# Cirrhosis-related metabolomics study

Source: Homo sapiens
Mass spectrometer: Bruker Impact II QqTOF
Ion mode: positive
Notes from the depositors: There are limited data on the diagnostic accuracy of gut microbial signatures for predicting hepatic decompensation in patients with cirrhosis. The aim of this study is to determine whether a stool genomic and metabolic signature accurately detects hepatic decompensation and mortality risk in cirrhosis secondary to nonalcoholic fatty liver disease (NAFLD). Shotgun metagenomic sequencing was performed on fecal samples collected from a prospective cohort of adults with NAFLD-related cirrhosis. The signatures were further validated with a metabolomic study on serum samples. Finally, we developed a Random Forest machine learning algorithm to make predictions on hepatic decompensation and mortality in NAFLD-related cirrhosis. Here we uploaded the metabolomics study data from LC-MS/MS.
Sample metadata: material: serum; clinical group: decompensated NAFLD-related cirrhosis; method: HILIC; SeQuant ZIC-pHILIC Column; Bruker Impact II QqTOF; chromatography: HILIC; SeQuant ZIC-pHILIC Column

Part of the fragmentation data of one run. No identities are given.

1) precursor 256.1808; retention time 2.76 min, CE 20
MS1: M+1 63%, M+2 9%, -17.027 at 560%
Dominant: 89.063, 133.090
Major: 239.154
Minor: 90.066, 151.100, 177.117, 240.158
Trace: 107.074, 134.093, 195.126

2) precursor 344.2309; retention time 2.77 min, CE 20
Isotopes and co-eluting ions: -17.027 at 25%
Dominant: 89.063, 133.090, 327.207
Major: 103.043, 177.116
Minor: 87.048, 103.079, 117.058, 325.191, 328.210

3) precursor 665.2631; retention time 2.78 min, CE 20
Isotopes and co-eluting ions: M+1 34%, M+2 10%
Dominant: 89.063, 315.140, 333.114, 647.243
Major: 87.047, 103.078, 129.096, 133.090, 147.105, 177.116, 191.132, 205.148, 315.103, 316.145, 443.150, 444.154, 461.164, 529.216, 530.220, 547.234, 587.218

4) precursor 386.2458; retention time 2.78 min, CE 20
Dominant: 89.063, 103.042, 133.090, 369.218, 371.233
Major: 117.059, 147.107, 187.102, 372.242, 386.246
Minor: 177.118, 204.126

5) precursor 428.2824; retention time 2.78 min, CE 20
Dominant: 428.287
Major: 89.063, 103.043, 133.090, 226.185, 244.196, 413.246
Minor: 117.058, 217.162, 335.241, 353.254

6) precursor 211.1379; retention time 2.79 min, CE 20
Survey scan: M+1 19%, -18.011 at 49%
Dominant: 89.063
Major: 133.089

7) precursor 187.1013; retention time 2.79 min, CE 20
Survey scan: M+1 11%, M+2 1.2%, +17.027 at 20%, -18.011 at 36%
Dominant: 95.089, 123.084
Major: 79.057, 81.072, 105.073, 151.080
Minor: 67.057, 97.068, 109.068, 124.088, 125.064, 141.096, 169.092
Trace: 93.073, 96.094, 127.078, 137.065, 152.082, 187.099

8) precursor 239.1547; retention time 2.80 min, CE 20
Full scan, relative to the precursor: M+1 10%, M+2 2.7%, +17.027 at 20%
Dominant: 89.063
Major: 133.090
Minor: 90.067, 224.170

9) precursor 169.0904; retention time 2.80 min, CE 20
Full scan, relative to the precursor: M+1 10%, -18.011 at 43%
Dominant: 95.089, 123.084
Major: 67.057, 79.057, 81.073, 97.068, 105.073, 125.064, 169.091
Minor: 69.072, 93.073, 95.052, 96.092, 109.069, 113.063, 124.088, 151.079

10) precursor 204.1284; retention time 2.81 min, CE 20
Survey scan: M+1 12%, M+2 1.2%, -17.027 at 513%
Dominant: 95.089, 123.084
Major: 81.073, 151.080, 169.090, 187.102
Minor: 67.057, 79.057, 96.092, 97.068, 105.073, 124.088, 125.064, 141.095, 152.083, 170.094
Trace: 80.060, 82.077, 93.073, 95.053, 101.027, 106.076, 109.068, 133.069, 188.105

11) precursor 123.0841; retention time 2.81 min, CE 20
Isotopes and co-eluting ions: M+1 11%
Dominant: 67.057, 79.057, 95.089, 123.085
Major: 65.041, 81.073, 95.053, 105.049, 105.073
Minor: 93.073

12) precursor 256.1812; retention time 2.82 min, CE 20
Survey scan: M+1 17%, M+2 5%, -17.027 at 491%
Dominant: 89.063, 133.090
Major: 239.154
Minor: 90.067, 151.100, 177.117, 240.159
Trace: 87.047, 95.089, 107.074, 134.093, 195.128

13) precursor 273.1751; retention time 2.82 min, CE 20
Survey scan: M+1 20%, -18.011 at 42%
Dominant: 95.089, 123.084
Major: 79.057, 81.073, 151.080, 169.090, 187.102, 255.164, 273.174
Minor: 69.072, 105.074, 124.088, 141.096

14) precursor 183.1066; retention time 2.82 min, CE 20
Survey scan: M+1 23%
Dominant: 95.089, 123.085
Major: 89.063, 151.081

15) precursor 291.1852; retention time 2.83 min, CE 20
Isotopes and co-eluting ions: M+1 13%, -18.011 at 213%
Dominant: 123.084
Major: 81.073, 95.089, 141.095, 151.080, 169.091, 187.102, 255.164
Minor: 69.073, 79.057, 105.074, 124.088, 170.093, 273.175
Trace: 67.057, 82.077, 93.074, 96.092, 97.068, 101.026, 107.088, 125.101, 152.083, 171.107, 188.105, 256.167, 257.179, 274.177

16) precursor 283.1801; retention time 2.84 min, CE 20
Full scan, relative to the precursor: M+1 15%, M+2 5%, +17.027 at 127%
Dominant: 89.063, 133.090

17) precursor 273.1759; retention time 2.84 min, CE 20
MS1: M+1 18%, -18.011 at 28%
Dominant: 123.084
Major: 69.073, 81.073, 95.089, 151.080, 169.090, 187.102, 255.163, 273.175
Minor: 79.057, 105.073, 124.088, 141.095, 256.170

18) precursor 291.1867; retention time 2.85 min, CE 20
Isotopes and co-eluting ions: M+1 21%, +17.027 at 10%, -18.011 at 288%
Dominant: 123.084
Major: 95.089, 141.095, 151.080, 169.090, 187.102, 255.165
Minor: 79.057, 81.073, 105.073, 124.088, 152.083, 170.093, 273.175
Trace: 67.057, 69.073, 82.076, 96.092, 99.085, 101.027, 121.068, 125.063, 125.099, 133.069, 188.105, 256.167, 257.182, 274.178

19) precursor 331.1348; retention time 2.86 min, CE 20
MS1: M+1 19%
Dominant: 186.096, 313.123
Major: 101.027, 187.099, 213.106, 241.102, 255.118, 283.114, 301.124, 331.136
Minor: 158.100, 188.075, 231.119, 267.119, 295.113, 314.128, 315.138, 316.124

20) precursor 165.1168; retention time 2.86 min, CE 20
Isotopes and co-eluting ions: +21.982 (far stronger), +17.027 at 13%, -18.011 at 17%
Dominant: 95.089

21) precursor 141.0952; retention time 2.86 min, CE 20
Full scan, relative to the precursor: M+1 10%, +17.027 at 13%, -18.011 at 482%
Dominant: 81.073, 95.089
Major: 79.056, 97.068

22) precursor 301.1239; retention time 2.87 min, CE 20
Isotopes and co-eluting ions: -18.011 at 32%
Dominant: 89.063, 283.181
Major: 133.090, 177.117, 255.120
Minor: 113.063, 284.183, 299.145

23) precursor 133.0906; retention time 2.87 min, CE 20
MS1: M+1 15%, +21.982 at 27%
Dominant: 86.099

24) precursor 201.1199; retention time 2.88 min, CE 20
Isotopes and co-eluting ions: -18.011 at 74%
Dominant: 123.084
Major: 81.073, 95.089, 151.080, 169.090, 187.101
Minor: 67.057, 79.057, 97.068, 105.073, 141.096
Trace: 69.073, 93.074, 125.064, 133.070

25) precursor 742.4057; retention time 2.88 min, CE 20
Dominant: 315.139
Major: 89.063, 103.079, 133.090, 147.107
Minor: 87.047, 101.099, 177.117, 191.133, 205.149, 313.160, 316.144

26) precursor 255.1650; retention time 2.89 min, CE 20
Dominant: 89.063, 133.090
Major: 239.154
Minor: 90.066, 123.084, 134.094, 151.101, 177.117, 195.127, 240.158
Trace: 79.057, 87.047, 95.089, 107.074, 151.079, 255.163

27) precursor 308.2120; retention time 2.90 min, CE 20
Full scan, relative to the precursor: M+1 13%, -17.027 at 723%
Dominant: 123.084
Major: 95.089, 141.095, 151.080, 169.090, 187.102, 255.164, 273.176
Minor: 79.057, 81.073, 85.032, 101.026, 105.073, 121.069, 124.088, 149.065, 167.075, 185.086, 188.105, 253.148, 256.169, 271.159, 274.181, 291.185
Trace: 139.078

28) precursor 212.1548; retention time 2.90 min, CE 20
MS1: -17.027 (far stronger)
Dominant: 89.063
Major: 133.090, 195.128
Minor: 90.066, 107.074, 151.102
Trace: 97.069, 134.094, 177.117, 196.131

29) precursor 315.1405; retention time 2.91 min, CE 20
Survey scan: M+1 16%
Dominant: 269.134, 315.140
Major: 215.123, 255.118, 270.137, 313.161
Minor: 227.124, 241.100, 256.121, 283.111, 297.128

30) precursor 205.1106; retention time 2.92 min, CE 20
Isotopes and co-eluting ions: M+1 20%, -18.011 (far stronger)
Dominant: 95.089, 123.085
Major: 81.073, 151.080, 169.090, 187.101
Minor: 67.057, 79.057, 96.092, 97.068, 105.073, 124.087, 141.095, 152.083, 170.094
Trace: 69.073, 111.048, 125.064, 133.069, 188.105
